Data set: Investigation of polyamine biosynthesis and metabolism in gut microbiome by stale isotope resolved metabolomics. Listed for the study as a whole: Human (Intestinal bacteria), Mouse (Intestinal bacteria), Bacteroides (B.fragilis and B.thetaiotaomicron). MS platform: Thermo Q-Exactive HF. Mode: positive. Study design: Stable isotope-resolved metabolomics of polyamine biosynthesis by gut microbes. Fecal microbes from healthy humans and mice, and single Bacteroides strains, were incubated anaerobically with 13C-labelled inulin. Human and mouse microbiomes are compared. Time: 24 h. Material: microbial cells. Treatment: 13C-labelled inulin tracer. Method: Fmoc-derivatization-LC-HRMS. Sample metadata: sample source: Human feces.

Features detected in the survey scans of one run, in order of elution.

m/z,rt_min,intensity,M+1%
392.1098,8.11,7.4e5,-
299.3051,8.11,5.9e5,23
131.1568,8.11,6.3e5,-
88.1125,8.12,1.7e6,-
114.0915,8.12,3.0e6,-
193.1010,8.12,2.0e6,16
391.2835,8.13,1.3e6,-
90.0554,8.14,3.0e6,-
89.0601,8.14,3.0e6,-
81.0704,8.14,2.4e6,-
251.0691,8.14,7.9e5,8
136.0214,8.15,1.8e6,-
275.2577,8.15,5.9e5,-
412.3203,8.16,1.7e6,-
89.0602,8.17,3.1e6,-
100.0760,8.17,2.1e6,-
162.0758,8.17,9.8e5,-
362.1355,8.17,2.4e6,23
344.3153,8.17,1.8e6,24
413.3237,8.17,5.4e5,9
114.0915,8.18,3.0e6,-
130.1541,8.18,1.6e6,-
88.1125,8.18,1.6e6,7
296.1641,8.18,8.8e5,20
102.0916,8.18,8.2e5,-
98.5123,8.18,6.3e5,-
386.2149,8.19,6.6e5,17
89.0601,8.19,3.2e6,-
101.0964,8.20,1.4e6,-
385.2114,8.20,3.0e6,-
130.1181,8.21,5.8e5,-
114.0915,8.21,2.9e6,-
79.0548,8.21,1.8e6,-
143.1066,8.21,5.3e5,-
136.0214,8.22,1.7e6,-
130.1544,8.22,1.6e6,-
130.1193,8.23,5.5e5,-
130.1542,8.25,1.8e6,-
139.1115,8.25,1.6e6,-
130.1988,8.25,5.9e5,-
213.0462,8.26,1.3e6,-
88.1125,8.27,1.8e6,-
226.1222,8.27,1.2e6,-
136.0213,8.28,1.8e6,-
102.1280,8.29,2.0e6,-
172.1693,8.29,6.1e5,-
114.0915,8.29,3.0e6,-
136.0213,8.29,1.6e6,-
411.1907,8.29,9.8e5,29
443.1609,8.31,6.2e5,-
89.0601,8.31,3.1e6,-
130.2000,8.31,5.0e5,-
136.0214,8.33,1.8e6,-
102.1280,8.33,1.7e6,-
85.0653,8.33,9.0e5,-
117.0739,8.33,7.4e5,-
130.1983,8.33,6.4e5,-
330.3360,8.34,2.2e6,-
130.1640,8.34,1.8e6,7
149.0447,8.34,7.2e5,-
104.0497,8.35,2.8e6,8
91.0394,8.35,1.7e6,-
139.1115,8.35,1.6e6,-
101.0964,8.35,1.6e6,-
179.1062,8.35,7.1e5,8
161.0958,8.35,6.8e5,-
130.1186,8.35,6.1e5,-
355.0692,8.35,5.4e5,-
455.2170,8.35,5.4e5,-
88.1125,8.36,1.6e6,-
81.0704,8.37,2.2e6,-
130.1998,8.37,5.2e5,-
177.0544,8.38,1.4e6,15
217.1069,8.38,6.6e5,-
161.0636,8.39,2.3e6,3
130.1543,8.39,1.9e6,-
340.1445,8.39,1.7e6,-
150.0265,8.39,1.4e6,-
235.1176,8.39,9.8e5,-
179.0768,8.39,7.2e5,-
355.1645,8.39,1.0e6,23
142.0496,8.39,5.9e5,-
697.2508,8.40,1.7e6,42
351.1697,8.41,1.7e6,24
692.2954,8.41,5.2e5,-
114.0915,8.42,3.0e6,-
81.0704,8.42,2.0e6,-
377.0975,8.42,6.2e5,-
130.1544,8.43,1.7e6,-
113.0962,8.43,5.6e5,-
130.1993,8.43,7.1e5,-
376.0939,8.44,2.8e6,-
369.1803,8.44,7.2e5,-
281.2946,8.44,5.9e5,25
286.3099,8.44,5.8e5,26
346.3309,8.44,5.7e5,-
116.0527,8.44,1.7e6,-
129.1022,8.44,5.8e5,-
130.1979,8.45,6.1e5,-
381.2165,8.45,2.0e6,33
185.1283,8.45,5.2e5,-
195.0801,8.46,7.8e5,21
81.0704,8.47,2.1e6,9
89.0601,8.47,3.1e6,-
383.2229,8.47,1.4e6,-
114.0915,8.48,2.8e6,-
415.2103,8.48,7.4e5,-
130.1188,8.48,6.4e5,-
114.0551,8.48,3.1e6,-
104.0708,8.48,8.4e5,6
130.1548,8.49,1.6e6,-
130.1218,8.49,5.9e5,-
114.0915,8.49,3.0e6,-
209.0594,8.49,2.9e6,14
130.1652,8.50,1.2e6,-
130.1986,8.51,6.4e5,-
81.0704,8.51,2.3e6,-
242.2836,8.51,1.3e6,22
105.0338,8.51,8.2e5,-
130.1630,8.52,1.6e6,-
196.0755,8.52,7.4e5,-
130.1540,8.52,2.0e6,-
761.2303,8.52,1.0e6,56
183.0802,8.52,5.6e5,-
199.1801,8.53,6.5e5,-
187.1114,8.53,1.9e6,-
128.1433,8.53,5.1e5,-
131.1560,8.54,1.1e6,-
159.0650,8.55,7.3e5,-
271.2626,8.55,7.1e5,-
91.9875,8.55,1.1e6,-
373.3027,8.55,6.3e5,-
192.0604,8.56,1.1e6,-
115.0071,8.56,7.3e5,-
148.0663,8.56,5.9e5,-
573.6615,8.57,1.5e6,-
295.2871,8.57,1.3e6,-
176.0614,8.57,7.3e5,-
115.0718,8.57,2.0e6,-
370.3166,8.57,1.6e6,-
115.0459,8.57,1.1e6,-
130.1660,8.57,5.3e5,-
115.0339,8.58,2.7e6,-
370.1730,8.58,1.1e6,-
295.1154,8.58,9.0e5,-
756.2742,8.59,1.4e6,55
88.0478,8.59,1.4e6,-
194.0961,8.59,2.9e6,-
92.5310,8.59,1.9e6,-
344.3152,8.59,7.7e5,-
165.0696,8.60,2.0e6,-
328.1444,8.60,1.7e6,-
177.0697,8.60,1.4e6,-
447.3462,8.60,1.2e6,-
117.0455,8.60,8.1e5,-
160.0238,8.61,3.1e6,-
741.2540,8.61,1.8e6,-
212.1065,8.61,1.7e6,-
150.0644,8.61,1.1e6,-
338.1019,8.61,8.7e5,-
437.2060,8.62,1.7e6,-
387.1801,8.63,8.3e5,-
179.1492,8.63,1.6e6,-
402.1731,8.63,7.2e5,-
761.2299,8.64,1.5e6,58
394.1159,8.64,1.3e6,-
91.9868,8.64,9.1e5,-
574.1627,8.65,1.1e6,-
182.0680,8.65,7.0e5,-
565.6726,8.65,6.9e5,-
130.1540,8.65,1.6e6,-
294.1484,8.65,9.2e5,-
121.1012,8.65,7.2e5,-
130.1986,8.65,6.6e5,-
355.0690,8.66,5.4e5,-
130.1539,8.67,1.6e6,-
130.1192,8.67,6.0e5,-
115.0750,8.67,5.2e5,-
125.0961,8.67,5.4e5,-
370.1662,8.68,7.8e5,-
370.3220,8.68,6.9e5,-
143.1065,8.68,5.9e5,-
300.0603,8.68,6.5e5,-
372.1005,8.70,7.2e5,-
393.2852,8.71,1.0e6,37
239.0698,8.71,1.6e6,20
376.2588,8.71,1.1e6,24
425.2060,8.72,9.1e5,31
85.0653,8.73,9.1e5,-
114.0915,8.73,2.9e6,-
143.1428,8.73,8.4e5,-
136.0214,8.74,1.9e6,-
275.2577,8.74,5.3e5,-
130.1543,8.75,2.0e6,-
130.1218,8.75,5.5e5,-
91.0394,8.75,1.7e6,-
102.1280,8.76,2.0e6,-
129.1274,8.76,7.8e5,-
130.1988,8.76,7.7e5,-
109.1014,8.77,5.8e5,-
